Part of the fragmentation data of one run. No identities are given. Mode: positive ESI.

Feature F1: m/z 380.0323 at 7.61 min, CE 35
[311.936, 999]|[335.996, 22]

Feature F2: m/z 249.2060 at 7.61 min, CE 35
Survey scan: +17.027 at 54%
[101.072, 65]|[114.990, 311]|[117.096, 111]|[173.008, 999]|[174.932, 78]|
[203.139, 28]|[205.091, 35]|[231.097, 66]

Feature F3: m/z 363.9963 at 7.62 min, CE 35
[230.096, 250]|[236.079, 98]|[245.788, 146]|[260.213, 164]|[273.969, 999]|
[275.769, 97]|[277.006, 112]|[299.200, 256]|[301.111, 103]|[301.940, 233]|
[304.021, 364]|[304.909, 250]|[306.060, 112]|[316.137, 284]|[318.002, 506]|
[319.325, 123]|[320.065, 979]|[329.180, 183]|[334.033, 227]|[345.309, 174]|
[346.083, 505]|[347.062, 225]

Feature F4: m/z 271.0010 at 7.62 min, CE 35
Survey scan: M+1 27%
[109.131, 233]|[147.114, 132]|[173.067, 82]|[184.075, 179]|[197.144, 83]|
[206.059, 80]|[211.228, 123]|[215.106, 66]|[224.997, 164]|[226.905, 256]|
[228.004, 75]|[230.057, 999]|[233.217, 130]|[235.107, 148]|[239.214, 124]|
[243.241, 180]|[247.857, 129]|[252.183, 130]|[253.127, 974]|[254.016, 64]|
[254.902, 118]|[261.943, 83]

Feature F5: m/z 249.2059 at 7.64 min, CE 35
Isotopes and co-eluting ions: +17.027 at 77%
[101.052, 67]|[115.043, 295]|[117.056, 129]|[173.014, 999]|[175.081, 69]|
[202.932, 26]|[205.098, 35]|[230.945, 104]

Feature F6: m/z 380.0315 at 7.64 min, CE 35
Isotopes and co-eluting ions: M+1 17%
[311.855, 999]

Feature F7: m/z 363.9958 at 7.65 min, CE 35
[227.943, 88]|[229.201, 236]|[231.764, 142]|[274.079, 999]|[290.090, 164]|
[292.091, 267]|[298.157, 250]|[299.348, 144]|[300.360, 87]|[301.095, 151]|
[302.070, 144]|[304.010, 213]|[305.057, 173]|[306.189, 160]|[316.160, 115]|
[319.921, 847]|[328.003, 135]|[333.157, 135]|[334.212, 116]|[345.834, 870]|
[355.039, 108]|[358.943, 140]

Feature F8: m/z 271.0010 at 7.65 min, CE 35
[146.991, 349]|[149.158, 136]|[158.176, 172]|[173.125, 230]|[183.996, 105]|
[189.180, 99]|[199.133, 132]|[211.268, 294]|[214.105, 141]|[215.042, 194]|
[225.092, 254]|[226.225, 122]|[227.080, 286]|[228.202, 124]|[229.043, 286]|
[229.905, 812]|[239.008, 342]|[243.069, 274]|[252.287, 407]|[253.159, 999]|
[254.239, 93]|[255.133, 204]

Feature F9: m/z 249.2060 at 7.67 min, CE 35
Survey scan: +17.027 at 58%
[101.075, 47]|[115.019, 323]|[117.080, 134]|[173.024, 999]|[174.907, 60]|
[202.966, 29]|[205.024, 37]|[231.041, 93]

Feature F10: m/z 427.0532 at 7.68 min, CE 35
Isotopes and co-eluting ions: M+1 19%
[292.993, 999]|[408.939, 33]

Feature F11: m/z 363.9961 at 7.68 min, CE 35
[152.061, 185]|[256.107, 142]|[260.186, 181]|[274.009, 999]|[277.129, 148]|
[289.812, 133]|[299.192, 370]|[302.126, 385]|[304.122, 399]|[316.017, 173]|
[318.290, 314]|[319.010, 201]|[319.995, 721]|[322.837, 349]|[333.911, 194]|
[334.845, 127]|[345.325, 831]|[346.300, 186]|[347.164, 384]|[348.205, 234]|
[354.171, 121]|[356.709, 134]

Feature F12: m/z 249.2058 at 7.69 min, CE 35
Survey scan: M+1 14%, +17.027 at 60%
[101.046, 71]|[115.018, 328]|[117.037, 115]|[173.028, 999]|[175.067, 63]|
[203.065, 27]|[205.092, 29]|[230.893, 84]

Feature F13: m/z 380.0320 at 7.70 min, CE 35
[311.269, 105]|[311.951, 999]

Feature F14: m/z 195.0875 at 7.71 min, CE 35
[110.104, 22]|[138.078, 999]|[177.117, 102]

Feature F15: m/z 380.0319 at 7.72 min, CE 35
[310.048, 57]|[311.209, 274]|[312.002, 999]

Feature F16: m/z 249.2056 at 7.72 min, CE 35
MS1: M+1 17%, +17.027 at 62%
[101.089, 49]|[115.065, 343]|[117.109, 136]|[173.038, 999]|[175.107, 72]|
[202.987, 24]|[205.093, 39]|[231.127, 84]

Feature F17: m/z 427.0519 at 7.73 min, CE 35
[292.973, 999]|[409.158, 30]

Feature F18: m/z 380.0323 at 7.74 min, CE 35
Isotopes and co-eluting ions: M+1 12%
[311.932, 999]

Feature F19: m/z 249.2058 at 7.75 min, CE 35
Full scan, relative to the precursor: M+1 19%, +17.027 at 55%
[115.009, 403]|[117.108, 154]|[173.041, 999]|[175.146, 80]|[205.043, 30]|
[230.987, 99]

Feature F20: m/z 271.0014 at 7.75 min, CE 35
[109.149, 106]|[147.184, 94]|[184.096, 215]|[199.106, 113]|[200.907, 144]|
[211.144, 193]|[214.056, 118]|[215.032, 93]|[225.081, 191]|[226.963, 169]|
[229.268, 113]|[229.945, 532]|[234.192, 65]|[239.173, 150]|[241.296, 67]|
[242.004, 73]|[243.011, 224]|[247.804, 76]|[250.734, 63]|[253.138, 999]|
[254.953, 168]|[261.977, 99]

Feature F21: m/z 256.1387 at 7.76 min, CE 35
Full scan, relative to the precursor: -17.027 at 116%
[102.094, 20]|[215.153, 25]|[238.953, 999]

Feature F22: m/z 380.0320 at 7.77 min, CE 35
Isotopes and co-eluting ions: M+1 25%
[311.278, 93]|[311.958, 999]

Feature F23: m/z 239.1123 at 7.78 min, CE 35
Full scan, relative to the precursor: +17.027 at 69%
[95.054, 192]|[109.147, 226]|[127.132, 235]|[153.166, 183]|[155.126, 349]|
[158.899, 215]|[163.041, 853]|[167.094, 436]|[179.163, 297]|[185.196, 253]|
[190.239, 283]|[193.112, 502]|[194.922, 638]|[198.079, 280]|[203.244, 739]|
[206.217, 489]|[208.055, 339]|[209.193, 791]|[210.966, 995]|[211.932, 191]|
[221.058, 999]|[221.905, 774]

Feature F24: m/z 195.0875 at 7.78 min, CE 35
[138.056, 999]|[177.117, 112]

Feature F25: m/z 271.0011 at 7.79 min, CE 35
[109.046, 233]|[130.133, 327]|[147.166, 641]|[171.100, 173]|[182.019, 135]|
[184.047, 187]|[197.142, 189]|[211.243, 219]|[213.026, 138]|[225.094, 462]|
[226.200, 170]|[227.019, 599]|[229.172, 746]|[229.957, 999]|[234.168, 261]|
[235.269, 295]|[236.025, 158]|[239.059, 229]|[243.255, 403]|[247.990, 428]|
[254.953, 447]|[256.988, 174]

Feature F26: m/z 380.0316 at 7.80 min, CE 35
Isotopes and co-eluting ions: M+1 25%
[311.265, 82]|[311.962, 999]

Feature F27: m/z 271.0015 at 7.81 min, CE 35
[175.190, 107]|[184.038, 228]|[197.140, 146]|[198.022, 111]|[199.051, 155]|
[205.034, 100]|[218.058, 93]|[225.156, 221]|[227.019, 302]|[228.146, 168]|
[229.260, 707]|[230.104, 984]|[233.072, 226]|[234.009, 102]|[235.125, 170]|
[239.130, 181]|[240.234, 105]|[241.143, 114]|[243.015, 105]|[247.269, 111]|
[253.266, 999]|[255.017, 186]

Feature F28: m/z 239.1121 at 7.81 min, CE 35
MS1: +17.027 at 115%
[69.079, 105]|[133.109, 306]|[137.068, 51]|[145.033, 190]|[148.816, 111]|
[163.032, 999]|[165.126, 54]|[167.071, 253]|[183.227, 173]|[193.016, 198]|
[195.078, 722]|[196.018, 57]|[197.108, 294]|[198.029, 736]|[203.040, 183]|
[207.073, 178]|[211.067, 476]|[215.961, 263]|[217.906, 100]|[221.060, 825]|
[222.000, 243]|[229.855, 170]

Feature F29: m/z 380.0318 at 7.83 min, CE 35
[311.911, 999]

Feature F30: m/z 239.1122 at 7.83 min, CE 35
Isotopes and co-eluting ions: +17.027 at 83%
[123.144, 128]|[126.872, 182]|[129.099, 94]|[131.086, 79]|[162.949, 999]|
[166.891, 170]|[169.103, 111]|[182.131, 134]|[183.058, 350]|[192.863, 320]|
[195.114, 279]|[196.020, 232]|[196.991, 192]|[197.941, 417]|[203.180, 141]|
[208.776, 226]|[211.094, 393]|[212.971, 93]|[219.069, 96]|[221.124, 571]|
[222.965, 112]|[225.077, 270]

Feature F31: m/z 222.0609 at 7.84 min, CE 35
[113.060, 101]|[152.086, 171]|[169.024, 93]|[186.945, 999]|[204.079, 125]|
[204.906, 148]

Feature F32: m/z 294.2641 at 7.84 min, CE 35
[173.095, 36]|[231.914, 38]|[232.997, 57]|[249.084, 999]|[250.036, 223]|
[259.121, 24]|[263.994, 159]|[275.939, 37]|[276.992, 25]

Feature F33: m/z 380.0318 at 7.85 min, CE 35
[310.005, 39]|[311.156, 218]|[311.967, 999]

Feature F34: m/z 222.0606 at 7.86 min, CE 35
[113.051, 69]|[152.064, 102]|[169.055, 98]|[186.864, 999]|[203.985, 122]|
[204.877, 166]

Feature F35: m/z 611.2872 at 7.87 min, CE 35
[195.115, 135]|[196.188, 71]|[236.131, 50]|[237.158, 35]|[365.256, 54]|
[366.242, 102]|[367.248, 41]|[368.217, 60]|[369.203, 93]|[397.240, 462]|
[398.240, 999]|[399.296, 148]|[435.347, 26]|[436.234, 71]|[437.242, 130]|
[448.218, 443]|[449.202, 974]|[450.228, 168]|[578.265, 343]|[579.285, 87]|
[592.296, 32]|[593.244, 44]

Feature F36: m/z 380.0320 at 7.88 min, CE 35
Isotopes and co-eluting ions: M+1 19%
[310.034, 37]|[311.270, 217]|[311.999, 999]|[335.999, 22]

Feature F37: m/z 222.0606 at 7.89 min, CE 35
[113.033, 95]|[152.178, 116]|[168.980, 75]|[186.888, 999]|[204.057, 147]|
[204.970, 158]

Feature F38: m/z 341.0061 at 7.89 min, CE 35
[189.052, 41]|[207.067, 34]|[221.064, 42]|[251.061, 71]|[261.139, 49]|
[277.124, 49]|[279.144, 27]|[280.904, 76]|[284.224, 36]|[285.114, 27]|
[293.881, 29]|[294.947, 653]|[297.032, 59]|[298.197, 24]|[299.933, 663]|
[304.920, 59]|[308.918, 58]|[317.236, 25]|[322.079, 81]|[322.970, 244]|
[325.047, 999]|[326.086, 135]

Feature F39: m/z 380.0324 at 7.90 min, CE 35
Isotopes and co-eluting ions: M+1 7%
[311.927, 999]

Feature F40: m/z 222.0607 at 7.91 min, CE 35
[113.014, 109]|[152.151, 118]|[169.084, 125]|[186.899, 999]|[204.045, 115]|
[204.908, 193]

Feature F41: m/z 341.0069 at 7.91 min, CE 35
[175.074, 40]|[189.123, 36]|[221.021, 24]|[250.881, 73]|[255.204, 39]|
[267.190, 49]|[268.979, 60]|[276.995, 29]|[279.142, 37]|[280.910, 53]|
[295.089, 708]|[297.171, 47]|[299.883, 668]|[302.858, 32]|[303.914, 42]|
[304.986, 59]|[312.290, 70]|[317.819, 23]|[322.232, 128]|[322.991, 255]|
[324.993, 999]|[325.795, 79]

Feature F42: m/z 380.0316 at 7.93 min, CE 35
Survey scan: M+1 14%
[311.940, 999]|[336.042, 21]

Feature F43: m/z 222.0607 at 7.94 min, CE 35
[113.091, 78]|[152.155, 87]|[169.081, 85]|[186.825, 999]|[203.940, 93]|
[204.910, 140]

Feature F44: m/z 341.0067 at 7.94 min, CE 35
[174.989, 27]|[220.995, 46]|[251.064, 41]|[277.081, 41]|[279.018, 38]|
[281.004, 45]|[287.133, 28]|[293.114, 41]|[295.000, 901]|[296.969, 48]|
[298.324, 34]|[299.240, 89]|[299.928, 690]|[311.850, 30]|[312.667, 36]|
[317.688, 48]|[322.083, 167]|[323.008, 185]|[324.993, 999]|[325.994, 97]|
[330.884, 38]|[331.886, 34]

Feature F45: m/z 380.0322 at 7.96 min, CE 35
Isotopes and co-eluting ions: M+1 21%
[311.900, 999]

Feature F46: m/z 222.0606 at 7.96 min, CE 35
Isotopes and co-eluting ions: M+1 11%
[113.078, 80]|[152.129, 91]|[169.017, 93]|[186.801, 999]|[203.980, 92]|
[204.893, 141]

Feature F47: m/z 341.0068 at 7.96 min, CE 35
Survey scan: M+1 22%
[175.090, 32]|[178.227, 20]|[188.941, 20]|[251.033, 69]|[252.978, 22]|
[261.095, 37]|[279.037, 21]|[295.127, 492]|[299.968, 403]|[303.270, 26]|
[311.063, 26]|[313.167, 38]|[322.123, 78]|[323.040, 194]|[325.049, 999]|
[326.041, 41]

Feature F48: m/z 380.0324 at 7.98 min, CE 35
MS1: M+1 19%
[311.919, 999]

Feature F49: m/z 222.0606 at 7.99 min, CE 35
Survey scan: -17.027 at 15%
[113.135, 81]|[152.131, 94]|[169.046, 107]|[186.847, 999]|[204.028, 103]|
[204.857, 155]

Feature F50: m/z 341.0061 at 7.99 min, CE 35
[175.024, 61]|[249.017, 45]|[250.975, 76]|[255.848, 38]|[268.883, 29]|
[276.971, 66]|[279.081, 53]|[280.955, 44]|[294.175, 44]|[295.008, 731]|
[297.062, 51]|[299.839, 805]|[304.227, 105]|[311.007, 51]|[312.775, 40]|
[316.873, 34]|[317.906, 40]|[320.762, 32]|[322.202, 89]|[323.008, 271]|
[325.048, 999]|[325.894, 84]

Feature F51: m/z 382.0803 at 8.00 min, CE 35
[178.062, 290]|[292.039, 117]|[313.153, 146]|[313.990, 999]|[340.914, 22]|
[363.839, 45]

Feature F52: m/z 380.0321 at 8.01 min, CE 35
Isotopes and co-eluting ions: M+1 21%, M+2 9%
[311.903, 999]

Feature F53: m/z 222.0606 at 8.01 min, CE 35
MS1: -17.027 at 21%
[113.102, 70]|[152.097, 90]|[169.088, 80]|[186.839, 999]|[204.112, 135]|
[204.967, 126]

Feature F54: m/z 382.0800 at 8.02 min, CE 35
[178.030, 261]|[292.042, 115]|[312.000, 31]|[312.996, 153]|[313.972, 999]|
[363.973, 31]

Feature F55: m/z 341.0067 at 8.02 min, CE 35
[175.082, 73]|[207.176, 27]|[251.000, 51]|[254.315, 23]|[269.027, 63]|
[276.994, 29]|[279.027, 25]|[280.983, 26]|[285.030, 32]|[292.888, 30]|
[294.899, 561]|[297.132, 26]|[298.215, 37]|[299.936, 648]|[309.340, 39]|
[312.722, 73]|[318.087, 31]|[322.083, 146]|[323.058, 327]|[325.031, 999]|
[326.142, 75]|[332.144, 36]

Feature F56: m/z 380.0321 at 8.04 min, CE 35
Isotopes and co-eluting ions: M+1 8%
[310.003, 21]|[311.925, 999]

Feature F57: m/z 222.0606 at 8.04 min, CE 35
[113.021, 77]|[169.016, 91]|[186.825, 999]|[204.027, 114]|[204.952, 153]

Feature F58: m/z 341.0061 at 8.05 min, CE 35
[175.071, 99]|[188.959, 48]|[251.031, 53]|[254.033, 48]|[268.943, 30]|
[273.899, 30]|[276.754, 32]|[284.736, 72]|[287.017, 40]|[294.985, 653]|
[297.237, 56]|[299.948, 679]|[304.035, 30]|[304.805, 38]|[308.843, 36]|
[322.059, 348]|[323.049, 313]|[324.061, 67]|[324.987, 999]|[325.995, 77]|
[328.983, 29]|[331.975, 32]

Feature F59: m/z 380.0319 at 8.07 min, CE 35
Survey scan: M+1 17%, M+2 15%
[311.889, 999]

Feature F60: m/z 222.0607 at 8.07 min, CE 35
[113.142, 106]|[152.052, 79]|[169.028, 98]|[187.004, 999]|[203.987, 117]|
[204.851, 132]

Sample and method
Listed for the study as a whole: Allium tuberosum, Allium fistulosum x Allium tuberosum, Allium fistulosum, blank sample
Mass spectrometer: LTQ-FT (Thermo Fisher Scientific)
This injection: organism: Allium tuberosum; cultivar: Kinumidori; tissue: leaf
Project: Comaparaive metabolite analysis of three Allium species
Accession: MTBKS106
